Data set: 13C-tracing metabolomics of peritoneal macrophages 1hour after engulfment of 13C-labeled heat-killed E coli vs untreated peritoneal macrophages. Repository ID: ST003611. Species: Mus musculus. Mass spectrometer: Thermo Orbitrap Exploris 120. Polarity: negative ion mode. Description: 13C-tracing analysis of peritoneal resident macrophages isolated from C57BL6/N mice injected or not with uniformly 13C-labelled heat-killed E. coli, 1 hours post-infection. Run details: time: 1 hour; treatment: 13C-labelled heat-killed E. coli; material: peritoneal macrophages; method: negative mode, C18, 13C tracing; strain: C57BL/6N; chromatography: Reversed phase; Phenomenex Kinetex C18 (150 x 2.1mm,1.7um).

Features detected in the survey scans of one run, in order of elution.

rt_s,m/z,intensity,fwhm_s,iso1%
122,271.192,8.5e5,2,-
122,327.218,4.7e5,9,-
122,347.208,3.4e5,3,-
122,788.428,3.2e5,8,-
122,413.255,3.2e5,5,-
122,284.223,1.7e5,1,-
122,545.263,1.5e5,3,-
122,745.558,1.3e5,2,-
122,543.445,1.1e5,4,-
122,585.328,7.5e5,2,38
122,844.608,6.7e5,14,-
122,445.187,3.1e5,1,-
122,315.218,3.1e5,4,-
122,501.271,2.4e5,17,-
122,369.228,2.3e5,12,-
122,212.075,1.8e5,1,-
122,403.252,1.7e5,10,-
122,242.056,1.5e5,1,-
122,330.292,1.5e5,8,-
122,287.114,1.4e5,3,-
122,738.541,1.4e5,3,-
122,726.544,1.4e5,2,-
122,477.271,1.3e5,4,-
122,453.250,1.3e5,3,-
122,286.174,1.3e5,2,-
122,173.082,1.2e5,3,-
122,85.029,1.2e5,2,-
122,481.245,1.1e5,3,-
122,463.255,1.0e5,3,-
123,191.071,8.0e5,2,-
123,311.117,3.3e5,11,-
123,197.118,2.9e5,3,-
123,97.328,2.5e5,5,-
123,501.307,2.0e5,11,-
123,447.171,2.0e5,8,-
123,447.260,1.6e5,19,-
123,89.024,1.3e5,2,-
123,371.138,6.7e5,10,-
123,429.180,5.4e5,12,-
123,357.247,4.4e5,14,-
123,764.544,3.7e5,14,-
123,967.017,1.8e5,3,-
123,389.288,1.7e5,4,-
123,957.509,1.5e5,1,131
123,312.823,1.5e5,3,-
123,819.595,7.1e5,15,-
123,305.176,6.1e5,2,-
123,163.076,4.2e5,2,-
123,732.482,3.6e5,8,-
123,191.108,3.5e5,2,-
123,759.566,2.6e5,10,-
123,841.579,2.4e5,16,-
123,513.271,2.0e5,13,-
123,944.502,2.0e5,3,114
123,487.291,1.9e5,13,-
123,421.262,1.4e5,2,-
124,395.244,6.3e5,2,-
124,229.145,6.0e5,2,-
124,443.142,5.7e5,18,24
124,357.228,4.6e5,8,-
124,845.611,3.2e5,15,-
124,528.273,3.0e5,5,-
124,864.574,2.7e5,10,-
124,808.513,2.2e5,10,-
124,353.234,1.7e5,8,-
124,515.323,1.7e5,11,-
124,559.440,1.6e5,1,-
124,527.286,1.6e5,6,-
124,470.286,1.4e5,2,-
124,613.487,1.4e5,1,-
124,245.176,1.2e5,3,-
124,455.266,2.5e5,13,-
124,967.519,1.5e5,2,-
124,99.009,1.4e5,1,-
124,951.511,1.4e5,1,130
124,958.517,6.5e5,5,108
124,399.239,4.2e5,8,-
124,97.328,3.1e5,1,-
124,223.134,2.3e5,2,-
124,101.061,2.1e5,26,-
124,485.312,1.5e5,4,-
124,497.276,1.4e5,5,-
124,331.213,1.3e5,2,-
124,287.186,4.3e5,2,-
124,445.281,1.8e5,10,-
124,297.171,1.6e5,2,-
124,405.286,1.6e5,3,-
124,459.296,1.3e5,5,-
124,457.210,1.3e5,2,-
125,195.139,6.0e5,2,-
125,787.926,3.5e5,8,-
125,295.192,3.0e5,3,-
125,421.148,3.0e5,16,-
125,814.559,1.7e5,10,-
125,765.548,1.5e5,4,-
125,792.576,8.4e5,19,-
125,790.561,5.8e5,17,-
125,758.498,3.8e5,8,44
125,435.278,3.0e5,16,-
125,733.486,2.3e5,6,-
125,653.358,1.9e5,5,-
125,826.597,1.9e5,12,-
125,559.312,1.3e5,4,-
125,297.207,8.2e5,2,24
125,207.139,5.1e5,2,-
125,840.576,4.4e5,15,-
125,966.515,2.5e5,5,-
125,461.276,2.2e5,14,-
125,557.333,1.6e5,2,-
125,71.014,1.4e5,4,-
125,213.077,1.4e5,2,-
125,489.271,1.3e5,3,-
125,391.290,4.2e5,13,-
125,445.200,2.8e5,2,-
125,378.294,1.6e5,5,-
125,365.233,1.5e5,3,-
125,409.261,1.5e5,3,-
125,353.206,1.5e5,7,-
126,457.281,3.2e5,8,-
126,298.156,1.5e5,5,-
126,118.016,1.4e5,3,-
126,89.024,1.4e5,2,-
126,443.196,6.2e5,11,-
126,169.123,5.9e5,5,-
126,385.260,3.2e5,11,-
126,389.286,3.0e5,4,-
126,383.244,2.8e5,11,-
126,389.335,2.5e5,4,-
126,330.265,6.6e5,2,23
126,419.152,6.4e5,20,-
126,97.328,4.0e5,2,-
126,415.270,2.9e5,9,-
126,863.565,1.9e5,12,-
126,439.256,1.8e5,13,-
126,805.616,1.7e5,6,-
126,842.591,1.6e5,12,-
126,433.245,1.5e5,5,-
126,572.481,1.3e5,2,-
127,371.244,1.0e6,4,25
127,571.328,4.9e5,1,-
127,449.174,4.5e5,2,-
127,501.398,2.6e5,2,-
127,371.066,2.5e5,1,-
127,309.207,1.8e5,4,-
127,443.301,1.8e5,13,-
127,448.167,1.7e5,5,-
127,279.197,1.3e5,2,-
127,554.289,1.3e5,2,-
127,763.511,1.1e5,3,-
127,477.271,1.0e5,2,-
127,167.144,6.5e5,1,-
127,816.576,4.2e5,18,55
127,541.430,1.7e5,1,-
127,457.317,1.5e5,2,-
127,135.971,1.4e5,3,-
127,407.283,1.4e5,4,-
127,561.401,8.7e5,2,40
127,383.175,7.6e5,15,-
127,243.160,5.1e5,6,-
127,631.516,4.8e5,2,-
127,419.283,4.4e5,14,-
127,355.249,4.2e5,2,-
127,154.064,2.9e5,1,-
127,523.295,2.4e5,1,-
127,565.396,2.3e5,2,-
127,367.249,2.3e5,9,-
127,387.275,2.2e5,9,-
127,385.296,2.1e5,11,-
127,438.253,2.0e5,3,-
127,541.303,2.0e5,4,-
127,497.168,1.9e5,8,-
127,173.118,1.6e5,10,-
127,289.129,1.5e5,2,-
127,249.153,1.2e5,2,-
127,527.323,1.1e5,3,-
127,329.233,7.0e5,3,-
127,253.181,4.1e5,4,-
127,471.296,2.3e5,6,-
127,555.317,1.6e5,5,-
127,427.306,1.4e5,3,-
127,506.288,1.1e5,2,-
128,791.564,3.1e5,19,-
128,866.592,2.9e5,17,-
128,359.263,2.7e5,11,-
128,66.010,2.2e5,2,-
128,297.171,2.1e5,2,-
128,483.333,1.2e5,1,-
128,764.523,1.0e5,3,-
128,389.273,6.0e5,17,-
128,194.082,5.3e5,1,-
128,277.181,3.5e5,1,-
128,223.028,1.5e5,2,-
128,101.061,1.5e5,4,-
128,295.228,1.4e5,2,-
128,470.286,1.3e5,2,-
128,269.249,1.2e5,4,-
128,311.223,9.0e5,5,-
128,367.161,6.1e5,13,-
128,804.612,3.3e5,20,-
128,237.150,1.8e5,2,-
